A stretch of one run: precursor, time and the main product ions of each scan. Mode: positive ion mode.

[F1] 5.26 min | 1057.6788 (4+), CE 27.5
309.279 | 100 / 310.280 | 16 / 708.492 | 17 / 798.437 | 14 / 1594.515 | 18 / 3111.686 | 19
3648.747 | 19 / 3764.691 | 19 / 3843.111 | 22

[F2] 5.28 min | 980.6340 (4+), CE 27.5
271.020 | 4 / 283.177 | 6 / 287.149 | 4 / 307.266 | 7 / 309.280 | 100 / 310.283 | 22
371.229 | 7 / 409.835 | 4 / 508.490 | 8 / 661.599 | 4 / 1628.451 | 5

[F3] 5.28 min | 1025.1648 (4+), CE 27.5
309.279 | 100 / 310.283 | 28 / 347.043 | 7 / 380.979 | 6 / 487.173 | 6 / 689.801 | 7
725.315 | 7 / 746.277 | 9 / 939.590 | 9 / 1297.684 | 9 / 2115.344 | 10 / 3513.293 | 10
3608.733 | 10

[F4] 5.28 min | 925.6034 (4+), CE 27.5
269.344 | 6 / 307.263 | 13 / 309.279 | 100 / 310.282 | 17 / 378.109 | 5 / 415.261 | 6
438.667 | 5 / 508.534 | 8 / 541.861 | 6 / 644.769 | 6 / 668.452 | 7 / 937.089 | 7
3368.124 | 10

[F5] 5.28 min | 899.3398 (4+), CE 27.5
307.266 | 9 / 309.279 | 100 / 310.283 | 13 / 523.591 | 6 / 740.771 | 6 / 847.190 | 6
1139.648 | 6 / 3019.949 | 8

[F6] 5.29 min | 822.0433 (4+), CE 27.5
256.501 | 7 / 283.262 | 11 / 307.263 | 19 / 309.280 | 100 / 310.284 | 20 / 329.895 | 8
373.400 | 8 / 381.536 | 7 / 396.496 | 8 / 675.424 | 9 / 1032.632 | 12

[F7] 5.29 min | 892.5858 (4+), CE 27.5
283.264 | 7 / 288.485 | 7 / 309.279 | 100 / 310.282 | 13 / 321.283 | 6 / 972.484 | 8
1085.447 | 7 / 1425.848 | 9 / 3310.776 | 11

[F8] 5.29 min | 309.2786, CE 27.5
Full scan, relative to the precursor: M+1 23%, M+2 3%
71.181 | 29 / 91.953 | 100 / 106.331 | 28 / 112.819 | 28 / 139.355 | 33 / 143.314 | 30
188.074 | 31 / 309.279 | 38

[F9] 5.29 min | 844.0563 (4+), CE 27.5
307.262 | 10 / 309.280 | 100 / 310.285 | 12 / 358.939 | 7 / 621.842 | 8 / 655.290 | 9
674.714 | 10 / 1125.505 | 9

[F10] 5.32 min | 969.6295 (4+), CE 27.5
283.175 | 6 / 305.199 | 3 / 307.264 | 8 / 309.279 | 100 / 310.282 | 21 / 327.199 | 5
355.143 | 4 / 463.927 | 4 / 513.751 | 5 / 618.080 | 4 / 832.418 | 5 / 1200.593 | 5
1714.383 | 6 / 2164.629 | 6 / 3365.594 | 6

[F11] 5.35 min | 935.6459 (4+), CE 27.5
309.279 | 100 / 415.177 | 55 / 416.180 | 33 / 471.239 | 43 / 472.241 | 48 / 527.302 | 57
528.303 | 63 / 563.234 | 17 / 564.236 | 25 / 581.243 | 21 / 582.245 | 39 / 620.293 | 19
638.309 | 32 / 640.432 | 20 / 675.351 | 12 / 676.363 | 38 / 694.366 | 19 / 732.423 | 40

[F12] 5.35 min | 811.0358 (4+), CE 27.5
226.835 | 5 / 281.714 | 7 / 307.261 | 7 / 309.279 | 100 / 310.283 | 17 / 328.782 | 7
467.393 | 7 / 494.091 | 6 / 508.180 | 11 / 541.709 | 7 / 645.422 | 7 / 674.694 | 8

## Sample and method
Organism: Mus musculus
Instrument: Thermo Q Exactive Orbitrap
This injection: medium: high-fat diet; material: blood plasma; treatment: vehicle; diet: HFD
Title: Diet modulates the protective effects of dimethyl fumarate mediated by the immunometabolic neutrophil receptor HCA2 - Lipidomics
